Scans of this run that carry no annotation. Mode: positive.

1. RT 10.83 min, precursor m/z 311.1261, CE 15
strong (>30%): 105.070 144.073 165.068 184.888 211.100 218.022 242.128 254.138 262.754 264.031 265.932 267.000 268.268 272.157 292.263 294.235 295.162 303.703

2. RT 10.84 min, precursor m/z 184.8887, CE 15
strong (>30%): 115.053 127.057 130.064 146.083 153.002 153.059 156.094 157.003 161.094 168.071

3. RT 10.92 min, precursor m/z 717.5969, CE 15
strong (>30%): 576.953 717.589 717.600
medium (5-30%): 184.887 311.124 349.108 412.023 412.140 422.321 427.921 435.203 439.371 441.297 462.373 501.677 529.908 714.854

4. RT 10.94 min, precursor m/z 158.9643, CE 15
strong (>30%): 120.081 122.074 143.072 143.077 144.080 148.063 157.090
medium (5-30%): 157.084

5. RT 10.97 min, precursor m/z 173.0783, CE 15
strong (>30%): 103.052 106.066 118.040 132.079 135.070 144.080 145.087 151.006 157.079 159.106

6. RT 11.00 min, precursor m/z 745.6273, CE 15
strong (>30%): 745.625
medium (5-30%): 440.370
weak (<5%): 192.922 227.199 264.270 273.182 336.925 430.747 461.357 483.445 489.385 489.397 490.389 490.399 523.471 580.536 600.483 645.574

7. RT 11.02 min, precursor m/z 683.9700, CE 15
strong (>30%): 133.005 189.165 217.005 221.086 254.209 266.997 335.735 369.345 374.337 417.136 437.228 441.248 541.701 554.246 563.362 581.148 647.277 663.201

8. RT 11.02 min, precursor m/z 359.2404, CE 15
strong (>30%): 359.240
medium (5-30%): 172.204 220.118 234.136 290.145 318.162
weak (<5%): 105.876 192.083 200.086 217.105 239.862 264.114 270.089 273.930 279.232 305.172 314.872 355.962

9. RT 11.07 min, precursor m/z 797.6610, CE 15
strong (>30%): 797.655 797.669
medium (5-30%): 177.113 425.318 473.359 495.395 519.437 521.448 526.164 535.466 543.435 547.464 551.701 555.436 572.472 598.262 608.558
weak (<5%): 521.657

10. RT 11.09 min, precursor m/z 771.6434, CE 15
strong (>30%): 771.645
medium (5-30%): 515.408 565.399
weak (<5%): 108.064 302.347 304.700 443.794 453.892 463.248 466.908 467.407 495.441 496.284 540.278 540.477 543.436 577.072 605.553

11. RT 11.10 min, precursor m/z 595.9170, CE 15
strong (>30%): 113.860 117.070 286.846 313.061 346.793 349.819 411.131 419.214 467.831 504.724 530.053 552.258 570.318 574.125 589.409
medium (5-30%): 407.168 518.371 526.281

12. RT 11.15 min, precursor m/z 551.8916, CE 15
strong (>30%): 174.936 268.170 280.931 285.183 316.184 354.830 383.660 386.974 412.737 423.296 427.306 439.228 450.227 455.868 457.122 460.126 464.316 516.232

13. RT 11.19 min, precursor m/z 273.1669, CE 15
strong (>30%): 103.030 273.168
medium (5-30%): 107.075 116.063 120.987 122.071 143.120 147.057 173.080 175.097 188.102 191.096 192.077 201.049 221.085

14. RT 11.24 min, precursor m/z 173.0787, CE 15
strong (>30%): 106.066 107.058 117.057 123.137 130.064 132.081 132.087 143.965
medium (5-30%): 111.101 120.083 135.089

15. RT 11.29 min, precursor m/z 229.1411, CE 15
strong (>30%): 103.050 109.025 109.129 124.087 132.081 147.089 147.184 153.159 156.083 161.092 169.137 170.867 171.093 174.121 184.099 185.986 191.003 206.256

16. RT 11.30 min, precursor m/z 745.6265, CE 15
strong (>30%): 745.622
medium (5-30%): 109.097 376.245 376.431 444.370 461.349 465.395 467.397 488.372 496.439 527.380 573.487 601.520 621.433 625.901
weak (<5%): 287.878 440.376 664.237

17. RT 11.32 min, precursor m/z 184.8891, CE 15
strong (>30%): 109.048 118.066 121.087 127.970 130.067 133.052 157.084 159.093 169.079 170.073 170.101 171.061 172.085 173.083 174.185

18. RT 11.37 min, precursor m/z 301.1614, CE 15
strong (>30%): 212.111 251.940 301.162
medium (5-30%): 156.053 160.007 195.093 202.155 203.078 204.176 206.094 215.031 215.132 226.105 283.176 286.215

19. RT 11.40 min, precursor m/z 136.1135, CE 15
strong (>30%): 121.085

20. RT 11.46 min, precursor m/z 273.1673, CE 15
strong (>30%): 119.069 145.078 203.113 273.164 273.171
medium (5-30%): 124.085 147.097 148.085 171.091 173.108 181.086 187.102 203.121 215.096 218.191 255.119

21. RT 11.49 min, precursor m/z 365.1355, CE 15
strong (>30%): 181.944 228.156 265.158 326.219 365.134
medium (5-30%): 105.069 187.068 196.991 198.194 212.110 253.119 273.054 280.108 280.129 317.111 326.961 327.994 347.065

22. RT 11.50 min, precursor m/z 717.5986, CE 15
strong (>30%): 226.948 252.124 497.057 700.603 717.608
medium (5-30%): 181.192 251.104 282.282 346.270 370.376 406.786 445.282 446.098 529.191 587.497 651.381 676.990 706.200

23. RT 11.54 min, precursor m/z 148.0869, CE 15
strong (>30%): 105.954 107.085 135.092 146.060

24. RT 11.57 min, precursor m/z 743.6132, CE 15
strong (>30%): 743.608 743.620
medium (5-30%): 461.363 465.391 577.526 671.420
weak (<5%): 109.102 395.862 428.498 487.378 489.400 490.390 523.467 600.503 612.738 613.611 640.468 663.291

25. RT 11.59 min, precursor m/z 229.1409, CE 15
strong (>30%): 100.113 106.053 121.079 122.074 133.087 148.087 159.091 159.104 172.086 174.067 174.126 175.098 177.070 185.069 189.110 197.173 198.130 202.121

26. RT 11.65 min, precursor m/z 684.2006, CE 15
strong (>30%): 207.031 221.082 266.998 281.050 341.013 341.021 342.017 355.069 429.088 430.087
medium (5-30%): 149.045 267.995 281.044 324.984 343.014 356.065 357.071 684.199

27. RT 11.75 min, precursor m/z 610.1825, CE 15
strong (>30%): 221.084 267.000 281.051 355.069 356.071
medium (5-30%): 147.066 149.044 222.084 267.998 268.993 269.002 285.007 326.964 357.065 357.074 400.979 415.034 578.122

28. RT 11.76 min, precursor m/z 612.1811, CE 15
strong (>30%): 221.085 222.084 267.998 268.996 281.051 283.052 355.070 356.069 357.063
medium (5-30%): 222.095 266.994 267.002 282.049 287.005 357.073 358.068 402.985 612.174

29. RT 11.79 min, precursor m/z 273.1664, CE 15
strong (>30%): 273.165
medium (5-30%): 121.089 123.055 131.073 146.096 149.106 160.109 172.086 174.099 175.115 181.092 183.099 201.042 212.065 229.111

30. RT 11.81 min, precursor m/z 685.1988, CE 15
strong (>30%): 147.063 207.035 221.082 281.050 341.017 355.069 429.086
medium (5-30%): 217.108 221.089 222.087 266.999 282.057 295.363 327.105 351.771 356.072 400.983 411.089

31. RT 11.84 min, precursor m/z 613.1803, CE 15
strong (>30%): 147.063 205.898 221.087 231.172 266.993 268.990 282.041 285.044 303.073 358.059 358.067 359.064 360.067 368.120 403.975 487.731 492.040 607.006

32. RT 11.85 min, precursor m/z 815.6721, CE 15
strong (>30%): 547.469 815.661
medium (5-30%): 126.137 282.281 293.211 339.292 340.186 411.303 447.325 518.421 521.469 543.455 550.493 566.483 596.660 663.629 692.419 724.109

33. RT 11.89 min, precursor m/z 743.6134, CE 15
strong (>30%): 743.613
medium (5-30%): 290.833 421.224 466.397 489.384 599.487
weak (<5%): 133.102 176.011 211.207 335.306 392.681 439.378 444.502 445.895 448.757 487.374 567.390 644.054

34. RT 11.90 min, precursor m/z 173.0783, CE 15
strong (>30%): 121.062 130.067 132.081 134.081 142.054 144.044 144.080 158.098 159.090 160.087

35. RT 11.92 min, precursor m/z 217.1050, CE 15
strong (>30%): 128.055 128.062 145.079 147.077 160.102 179.089
medium (5-30%): 107.074 129.045 131.071 133.065 145.073 149.119 162.100 176.100 203.085

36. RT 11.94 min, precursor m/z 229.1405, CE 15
strong (>30%): 104.050 124.091 130.876 148.087 149.084 162.062 171.103 172.078 174.105 182.853 186.037 188.070 200.799 203.824 205.251 214.120 214.136 229.142

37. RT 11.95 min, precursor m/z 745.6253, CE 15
strong (>30%): 745.618 745.633
medium (5-30%): 106.074 122.109 154.871 219.210 227.129 390.139 439.378 440.379 463.370 471.449 478.317 489.388 545.459 578.521 609.886 706.956

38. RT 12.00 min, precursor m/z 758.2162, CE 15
strong (>30%): 265.021 269.003 281.044 281.052 282.053 341.020 355.066 415.034 429.090 503.502 758.219
medium (5-30%): 147.064 221.084 250.965 264.272 326.967 327.967 357.063

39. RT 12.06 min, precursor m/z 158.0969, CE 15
strong (>30%): 105.070 134.074 142.066 143.075 156.080 158.098
medium (5-30%): 144.081 147.078

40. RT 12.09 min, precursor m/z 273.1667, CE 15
strong (>30%): 198.074 273.167
medium (5-30%): 102.983 134.914 136.080 137.096 143.841 158.094 171.204 173.105 176.109 185.072 206.045 214.102 230.137 230.150 231.122 243.105

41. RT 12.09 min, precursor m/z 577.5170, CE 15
strong (>30%): 121.100 174.891 453.986 489.750 554.007 577.516
medium (5-30%): 135.118 186.993 236.160 237.953 305.156 384.944 403.309 470.154 513.385 536.508 545.352 549.666

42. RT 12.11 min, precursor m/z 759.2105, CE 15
strong (>30%): 281.049 282.044 282.052 326.965 341.015 355.071 429.085 461.359 504.108 517.421
medium (5-30%): 332.671 345.979 360.027 373.025 384.957 401.001 497.179 759.210

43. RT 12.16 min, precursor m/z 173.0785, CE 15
strong (>30%): 121.089 134.071 145.077 145.087 149.105 156.080 157.090 158.068 159.098 169.015

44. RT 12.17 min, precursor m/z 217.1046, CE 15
strong (>30%): 108.066 124.074 129.131 132.081 143.076 145.083 147.091 148.089 161.093 172.086 203.087 217.103
medium (5-30%): 131.061 157.080 190.066

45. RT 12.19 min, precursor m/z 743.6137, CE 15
strong (>30%): 743.614
medium (5-30%): 439.377 465.388
weak (<5%): 121.099 147.116 251.089 275.235 299.848 414.262 439.383 469.420 487.379 524.469 577.522 578.508 599.497 637.420 650.397

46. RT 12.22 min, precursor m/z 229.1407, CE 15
strong (>30%): 107.061 117.057 119.062 134.099 143.081 145.066 150.080 155.057 156.055 156.067 174.128 184.068 184.092 185.108 191.090 213.101 229.137 229.143

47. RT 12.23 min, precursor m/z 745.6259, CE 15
strong (>30%): 745.628
medium (5-30%): 265.252 278.281 363.302 407.396 440.382 465.399 495.434 582.296 601.684 605.561 649.461 663.352 670.510 688.473 701.527 718.791 743.628

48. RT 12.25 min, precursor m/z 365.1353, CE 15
strong (>30%): 137.135 159.036 159.090 197.112 213.165 247.133 255.157 262.214 266.141 305.152 325.209 349.255

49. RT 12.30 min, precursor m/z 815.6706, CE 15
strong (>30%): 521.454 547.478 815.664
medium (5-30%): 149.060 181.041 263.237 266.309 314.916 443.416 519.443 547.468 587.467 601.511 620.091 688.502 706.368 780.231 805.093

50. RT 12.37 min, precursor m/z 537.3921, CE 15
strong (>30%): 537.392
medium (5-30%): 250.863 251.030 265.012 265.020 271.155 281.046 297.133 307.255 322.163 326.958 387.776 451.180 471.872 501.065
weak (<5%): 237.111 268.990 281.053

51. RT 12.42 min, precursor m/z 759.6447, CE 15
strong (>30%): 759.649
medium (5-30%): 121.074 147.063 209.955 237.732 261.110 281.053 325.991 359.160 394.908 411.273 461.537 498.100 517.424 593.648 663.440 703.300 742.864

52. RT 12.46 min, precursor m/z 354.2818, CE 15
strong (>30%): 103.078 147.115 209.079 230.136 230.147 267.998 299.145

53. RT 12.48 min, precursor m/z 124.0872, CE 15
strong (>30%): 103.098 124.084 124.088
medium (5-30%): 107.090 116.021

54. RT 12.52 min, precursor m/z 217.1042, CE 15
strong (>30%): 109.008 117.043 121.078 133.054 133.089 148.030 149.068 150.078 190.098 217.105
medium (5-30%): 206.091

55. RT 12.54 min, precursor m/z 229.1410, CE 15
strong (>30%): 107.075 118.943 131.063 134.028 134.095 173.107 186.087 202.099 229.142
medium (5-30%): 111.090 116.928 137.046 145.076 158.917 160.163 197.106 210.052 224.227

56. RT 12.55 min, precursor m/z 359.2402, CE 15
strong (>30%): 359.240
medium (5-30%): 226.118 233.140 295.009 313.201
weak (<5%): 135.824 137.820 238.084 241.809 268.815 273.114 318.245 321.132 329.260 340.275

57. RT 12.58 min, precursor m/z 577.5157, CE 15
strong (>30%): 577.512 577.524
medium (5-30%): 221.087 282.788 284.926 301.283 305.241 314.994 322.917 335.125 338.717 373.158 374.156 445.760 462.050 501.198 523.273 529.318

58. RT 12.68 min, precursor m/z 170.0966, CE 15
strong (>30%): 170.094
medium (5-30%): 115.058 122.110 124.943 132.852 141.071 143.070 144.085 144.114 145.076 146.127 152.059 154.065 155.072 157.085 158.199 159.102 160.190

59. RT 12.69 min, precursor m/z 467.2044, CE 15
strong (>30%): 467.201
medium (5-30%): 100.987 198.965 301.852 304.206 311.089 312.097 355.076 358.305 371.162 384.187 386.947 394.229 429.328

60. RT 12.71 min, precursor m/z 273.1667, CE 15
strong (>30%): 117.051 124.086 147.092 163.125 174.090 176.140 230.136 242.107 246.134 248.070 273.165
medium (5-30%): 104.049 108.005 131.982 132.079 139.033 198.102 226.797

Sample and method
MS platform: Waters SYNAPT G2-S
